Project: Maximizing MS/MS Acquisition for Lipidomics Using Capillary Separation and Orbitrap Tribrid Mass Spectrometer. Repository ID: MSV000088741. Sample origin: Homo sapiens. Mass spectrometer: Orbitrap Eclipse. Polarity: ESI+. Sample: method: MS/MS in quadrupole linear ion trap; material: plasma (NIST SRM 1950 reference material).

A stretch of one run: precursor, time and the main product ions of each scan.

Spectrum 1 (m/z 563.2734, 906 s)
58.929=5,87.054=4,119.010=4,123.056=10,124.099=11,133.078=10,136.139=100,161.986=5,184.026=4,218.082=4,469.259=2,516.130=2,525.345=4,527.343=3,545.294=4

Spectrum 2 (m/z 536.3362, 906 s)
89.022=3,104.068=9,149.001=9,167.040=8,174.155=6,184.083=100,221.221=3,223.023=4,238.992=4,271.141=5,280.952=5,286.182=4,299.044=51,359.030=5,404.377=4,414.971=17,503.137=5,518.367=6

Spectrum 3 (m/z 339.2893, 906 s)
54.940=51,56.966=100,68.937=70,81.095=64,82.978=55,84.005=31,95.109=58,96.123=32,109.063=48,111.131=37,121.099=32,123.064=31,227.097=57,266.202=34,283.185=57,284.004=63,284.319=63,322.262=55

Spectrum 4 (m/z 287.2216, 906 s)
57.043=3,68.986=9,85.068=2,95.134=3,97.123=3,109.140=4,110.971=8,161.029=3,168.077=2,173.171=3,175.107=4,180.044=100,181.105=67,195.041=4,213.102=3,227.071=3,241.192=3,269.218=11

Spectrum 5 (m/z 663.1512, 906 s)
74.030=100,123.125=9,123.944=7,130.078=4,138.010=7,139.015=5,140.085=54,141.094=42,166.048=5,167.097=12,412.813=7,457.118=28,470.014=9,496.683=5,511.893=6,538.893=9,601.374=5,620.964=8

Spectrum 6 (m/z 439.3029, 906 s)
56.995=22,70.976=35,89.091=77,99.089=100,104.084=15,119.083=22,121.042=62,132.980=48,165.067=35,177.037=13,181.045=12,183.985=22,203.104=13,209.150=21,247.099=19,291.190=21,315.181=33,352.164=45

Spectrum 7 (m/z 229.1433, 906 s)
54.989=7,56.978=4,69.063=16,83.026=4,88.013=6,95.112=5,100.069=100,105.057=3,108.010=11,114.073=11,115.082=7,123.111=3,142.048=3,145.052=4,150.956=5,159.098=5,173.095=6,211.135=4

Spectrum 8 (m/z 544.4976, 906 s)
104.011=2,184.206=100,258.119=6,526.405=22

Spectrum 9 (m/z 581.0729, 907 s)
60.965=11,61.930=24,104.007=100,122.882=2,133.027=6,184.104=4,336.828=2,392.962=3,469.072=4,522.134=4,525.146=15,563.392=5,564.051=27

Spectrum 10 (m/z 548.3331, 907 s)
89.040=2,133.088=3,184.094=100,185.017=28

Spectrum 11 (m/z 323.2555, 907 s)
56.939=25,68.980=17,70.943=15,81.114=16,85.082=15,95.099=17,99.004=15,109.079=16,119.143=18,121.029=16,123.034=26,133.104=18,137.069=10,149.140=15,211.020=29,263.187=14,267.063=100,305.116=30

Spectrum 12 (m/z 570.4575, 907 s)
70.998=12,85.043=6,86.089=18,89.029=21,104.053=7,133.077=22,146.953=50,177.138=9,184.044=100,227.188=10,284.015=4,365.292=19,387.297=15,465.222=19,499.409=4,502.449=4,511.315=41,553.377=6

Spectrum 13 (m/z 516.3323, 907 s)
71.027=6,86.109=8,87.045=5,89.063=5,103.021=21,104.106=63,119.106=5,121.085=5,133.079=6,147.056=11,165.027=5,191.090=5,247.144=11,291.198=11,311.313=6,373.152=6,457.276=100,481.374=8

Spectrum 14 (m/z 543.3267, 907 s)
105.142=15,146.966=8,338.319=4,483.352=14,484.285=100

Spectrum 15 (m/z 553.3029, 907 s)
104.044=25,174.066=45,184.071=100,221.064=18,222.129=16,238.961=17,240.065=15,241.099=27,271.149=17,286.095=49,296.041=15,348.073=24,404.193=35,424.172=68,460.274=25,480.166=82,535.372=15,536.310=25

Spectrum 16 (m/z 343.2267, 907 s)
56.963=37,72.981=34,91.000=22,105.050=47,137.122=34,149.031=21,163.104=58,171.130=14,187.058=100,199.183=13,227.140=17,231.047=40,255.141=13,282.256=25,283.099=21,287.279=35,301.077=15,325.204=26

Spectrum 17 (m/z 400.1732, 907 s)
56.954=23,58.999=16,70.992=12,83.077=15,85.096=18,88.099=24,104.133=62,111.127=16,116.982=18,165.113=15,184.097=100,221.121=12,266.304=12,271.149=12,283.206=20,299.183=21,340.136=15,382.206=28

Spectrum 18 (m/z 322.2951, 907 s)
44.932=12,56.933=78,59.016=11,71.034=74,80.934=10,83.109=24,85.087=100,88.970=40,97.035=12,102.133=11,123.049=11,133.079=13,151.032=17,199.034=9,261.295=8,266.148=8,287.230=24,304.270=14

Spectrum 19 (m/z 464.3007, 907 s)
71.098=14,73.052=21,88.020=24,91.051=13,102.015=11,104.101=35,141.188=13,149.050=22,154.979=77,166.959=14,171.106=13,184.116=47,342.841=12,358.972=25,360.048=13,361.004=100,405.249=11,431.147=44

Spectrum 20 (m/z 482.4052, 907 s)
56.985=2,71.070=3,85.096=3,89.022=7,133.098=6,176.969=2,184.021=100,227.146=37,299.327=3,464.436=11,465.427=3

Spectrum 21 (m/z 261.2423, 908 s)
56.974=100,71.064=14,81.055=7,85.010=11,105.126=7,133.045=10,134.979=6,137.093=7,145.142=10,149.078=29,159.036=12,163.028=12,177.140=9,187.178=8,201.123=7,205.160=32,219.110=33,243.059=10

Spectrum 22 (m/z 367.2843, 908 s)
56.959=19,58.959=14,67.019=9,70.980=16,83.016=8,85.060=21,95.045=13,97.001=8,109.139=13,113.034=9,121.071=8,123.112=12,197.101=100,243.803=8,244.141=12,255.052=9,311.203=46,349.300=20

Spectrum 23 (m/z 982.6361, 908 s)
84.040=21,95.125=20,104.122=95,184.166=29,193.135=24,227.116=19,299.226=20,447.285=19,482.998=37,483.359=100,484.171=74,484.759=27,485.325=34,542.468=64,544.264=22,568.413=24,954.531=21,964.411=46

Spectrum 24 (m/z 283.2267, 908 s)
54.946=12,56.954=4,69.038=3,71.082=2,83.096=3,88.088=38,95.087=2,97.084=3,109.078=2,142.052=100,283.224=8

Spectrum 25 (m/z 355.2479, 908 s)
57.003=18,66.979=10,72.930=44,81.093=9,82.967=10,85.114=13,91.001=78,95.097=18,97.077=12,112.998=9,121.085=9,123.053=10,241.165=9,269.001=10,284.998=100,299.122=16,319.221=12,337.165=10

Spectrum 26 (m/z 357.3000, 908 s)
56.935=36,66.952=27,69.057=33,73.057=100,81.064=34,82.993=45,91.084=65,93.031=33,97.000=38,109.119=37,111.034=29,123.076=35,135.123=38,184.076=41,250.114=30,265.161=35,287.043=73,339.143=38

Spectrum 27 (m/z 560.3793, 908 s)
71.094=4,85.107=3,86.046=11,87.028=4,89.014=4,103.045=18,105.115=3,121.051=4,133.069=5,147.071=5,165.096=5,183.964=100,247.203=7,258.049=4,291.183=9,501.197=13,525.314=4,542.327=19

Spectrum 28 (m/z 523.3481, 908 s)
60.052=4,86.104=9,87.107=4,105.145=54,107.135=4,184.118=100,185.076=59,186.083=68,187.023=16,260.067=2,340.291=3,446.274=3,503.402=3,505.394=33

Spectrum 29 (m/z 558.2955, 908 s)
86.046=15,104.022=100,133.131=2,184.050=3,375.265=7,499.285=74

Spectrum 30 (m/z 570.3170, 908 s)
71.052=12,85.058=7,86.087=14,86.956=4,89.117=21,104.073=12,132.998=22,146.940=41,177.159=8,184.039=100,185.051=5,365.350=13,371.321=3,387.235=14,465.256=15,511.304=33,552.282=3,553.429=8

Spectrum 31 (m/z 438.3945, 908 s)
56.942=5,71.019=5,85.046=5,86.018=7,89.043=7,102.135=7,103.035=4,104.093=85,133.066=9,184.072=100,227.167=54,235.084=3,239.125=5,281.311=11,298.252=10,338.324=51,420.254=15,421.353=5

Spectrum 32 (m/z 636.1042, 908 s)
69.047=12,79.069=12,87.001=8,88.975=34,96.083=46,97.042=16,114.077=100,133.083=30,134.036=10,140.047=15,176.914=8,184.002=9,247.237=9,291.304=19,292.162=11,293.282=13,580.219=16,619.494=9

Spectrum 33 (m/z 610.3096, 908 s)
72.948=3,85.994=8,91.060=2,104.115=68,146.938=3,167.093=2,184.016=6,221.130=5,238.998=5,285.015=5,299.111=7,355.056=32,414.974=3,461.230=9,483.282=100,542.333=67

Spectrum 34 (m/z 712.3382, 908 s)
86.070=4,104.102=3,183.921=7,221.270=4,316.954=4,392.907=3,523.138=20,523.590=8,541.218=8,542.194=3,578.970=5,579.285=100,609.460=3,635.312=80,638.332=4,644.198=7,653.143=4,712.340=17

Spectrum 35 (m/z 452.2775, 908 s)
86.064=7,87.045=2,89.094=3,102.091=4,104.083=82,123.038=2,133.041=6,149.020=2,184.086=100,239.111=2,280.294=2,311.254=20,434.138=11,452.273=52

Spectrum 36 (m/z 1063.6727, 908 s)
86.067=14,104.032=100,105.133=22,184.043=95,185.054=18,483.331=16,484.374=10,485.194=16,486.244=8,503.255=7,504.322=7,520.329=19,521.351=32,522.385=16,527.404=7,544.404=30,545.365=36,546.418=21

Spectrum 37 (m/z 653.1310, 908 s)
69.020=10,87.089=38,96.072=52,97.048=12,114.125=100,140.011=17,158.062=12,367.018=10,426.836=11,523.176=22,541.229=22,547.084=20,579.188=34,597.115=9,597.489=10,600.093=14,618.120=49,635.381=69

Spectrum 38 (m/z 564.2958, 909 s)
104.112=42,105.103=13,119.092=100,120.012=35,123.072=10,124.071=17,133.078=37,134.086=13,138.057=88,148.977=10,180.947=12,184.081=57,279.159=19,336.969=22,462.147=30,509.230=100,547.409=13,548.323=14

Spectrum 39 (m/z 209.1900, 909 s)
42.948=25,54.963=77,56.935=84,57.905=33,69.928=42,82.985=37,84.084=39,94.997=40,97.115=46,98.058=31,108.062=28,111.133=80,112.047=100,126.073=27,136.109=36,154.127=26,194.082=77,195.060=35

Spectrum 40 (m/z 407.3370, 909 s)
57.040=58,70.999=51,88.959=100,96.967=14,109.011=18,111.115=11,121.056=8,122.963=8,133.075=100,149.017=12,151.002=18,177.172=12,195.031=15,235.145=7,239.219=35,295.015=8,351.331=16,389.211=12

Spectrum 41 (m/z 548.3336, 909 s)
72.956=6,119.047=8,149.023=27,166.995=19,184.112=92,185.032=26,186.015=23,221.087=71,225.007=55,227.027=8,239.048=100,281.073=7,295.187=41,298.998=41,313.006=5,355.041=14,369.122=37,532.392=5

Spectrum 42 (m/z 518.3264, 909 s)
85.092=4,86.103=13,87.051=4,102.127=9,103.095=5,104.011=100,105.053=5,133.083=5,146.984=10,149.015=3,159.001=5,184.032=79,258.025=3,313.315=4,377.260=4,381.388=3,459.284=84,500.365=13

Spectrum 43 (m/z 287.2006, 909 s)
56.919=9,69.066=23,83.096=6,99.041=16,107.142=7,108.993=9,111.064=22,121.088=8,135.099=7,160.977=6,174.999=8,180.075=100,181.054=76,201.078=7,227.047=8,230.985=7,245.161=6,269.207=26

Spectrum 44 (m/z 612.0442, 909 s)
104.119=100,105.005=30,183.834=15,282.948=14,285.962=25,299.176=17,299.772=18,355.194=30,355.934=52,356.333=37,357.145=30,358.068=61,381.161=26,431.233=16,461.424=14,495.174=15,531.237=14,557.084=38

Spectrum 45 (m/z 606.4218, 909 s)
71.030=15,85.021=100,87.032=33,89.103=44,101.054=19,104.047=94,111.010=15,128.036=39,133.025=56,137.114=19,165.097=14,175.116=14,177.149=15,184.016=92,291.145=18,307.232=28,547.295=20,560.148=18

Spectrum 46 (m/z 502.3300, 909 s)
87.108=8,121.147=41,133.154=100,147.074=11,149.108=7,163.104=12,165.141=62,177.112=31,209.088=30,247.222=34,271.162=11,291.266=82,315.189=8,335.264=9,359.218=99,361.285=41,443.273=23,485.406=43

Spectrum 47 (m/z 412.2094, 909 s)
60.007=3,86.083=8,104.089=91,184.009=100,229.229=5,394.184=14

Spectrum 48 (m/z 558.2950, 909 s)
86.043=17,87.079=5,104.056=100,133.097=4,376.123=3,376.446=4,483.357=7,499.151=9,500.196=88,541.152=2

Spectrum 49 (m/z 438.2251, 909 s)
56.968=4,71.034=2,88.953=5,102.120=3,104.088=98,125.004=2,133.017=5,184.112=100,227.195=40,239.073=4,255.073=2,281.038=3,298.308=3,338.367=23,420.223=13,421.365=3

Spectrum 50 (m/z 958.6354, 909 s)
104.101=100,122.978=16,147.022=12,183.864=32,297.009=10,337.305=15,368.384=10,387.136=10,438.209=30,439.156=11,463.362=13,483.229=49,483.929=9,492.490=11,521.241=17,542.462=56,543.212=14,689.318=12

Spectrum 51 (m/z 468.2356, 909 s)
57.038=11,71.058=12,83.055=3,85.068=10,86.092=3,89.059=88,104.143=34,133.093=94,151.100=2,177.109=31,184.041=48,195.127=10,221.065=3,239.235=9,283.141=100,450.324=7,451.407=6

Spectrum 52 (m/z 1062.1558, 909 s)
104.112=69,146.952=7,483.303=100,484.132=16,484.448=16,542.359=47,543.190=12,543.555=7

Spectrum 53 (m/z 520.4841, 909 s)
105.131=100,125.897=7,183.806=44,258.212=21,337.377=22,443.378=8,502.462=55

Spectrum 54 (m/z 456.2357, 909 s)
58.031=7,59.083=8,86.096=4,88.080=4,89.028=3,102.136=4,104.083=57,123.138=3,133.113=4,184.124=100,222.054=4,256.041=3,299.128=12,306.131=3,312.097=13,403.383=8,421.270=4,438.269=11

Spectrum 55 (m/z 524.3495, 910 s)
86.069=4,105.110=29,106.097=14,107.109=4,120.948=3,146.016=3,184.000=41,185.071=28,186.081=39,187.109=13,188.053=5,361.308=4,383.231=4,401.373=4,463.194=23,481.348=100,506.342=17,524.356=55

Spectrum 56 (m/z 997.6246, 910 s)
104.118=84,159.079=4,184.039=43,368.848=4,404.992=4,419.214=5,461.060=5,478.061=10,483.301=19,484.297=6,499.172=4,502.316=29,520.486=100,542.249=12,609.220=6,777.128=8,879.782=5,980.446=5

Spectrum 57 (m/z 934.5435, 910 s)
97.091=12,104.073=100,184.092=92,298.959=13,453.328=14,483.143=17,483.470=18,520.285=90,522.251=22,526.896=20,585.837=13,643.351=14,690.248=13,730.688=14,740.902=36,743.783=19,854.783=13,860.182=16

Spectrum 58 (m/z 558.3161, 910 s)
86.050=15,89.076=3,104.105=100,184.104=3,375.254=10,499.259=81

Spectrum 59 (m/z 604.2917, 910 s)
86.090=6,86.957=4,99.995=3,103.040=4,104.117=100,133.040=6,184.069=10,247.240=3,291.246=6,319.184=9,439.227=3,443.071=6,443.450=3,455.117=5,472.960=4,499.210=8,502.305=29,558.319=34

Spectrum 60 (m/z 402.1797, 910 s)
89.075=42,91.048=5,93.116=12,99.048=24,99.972=9,121.057=100,129.043=5,133.071=24,147.060=7,149.019=7,165.048=30,221.068=5,222.042=9,225.064=10,226.047=15,239.063=6,240.048=9,296.012=7
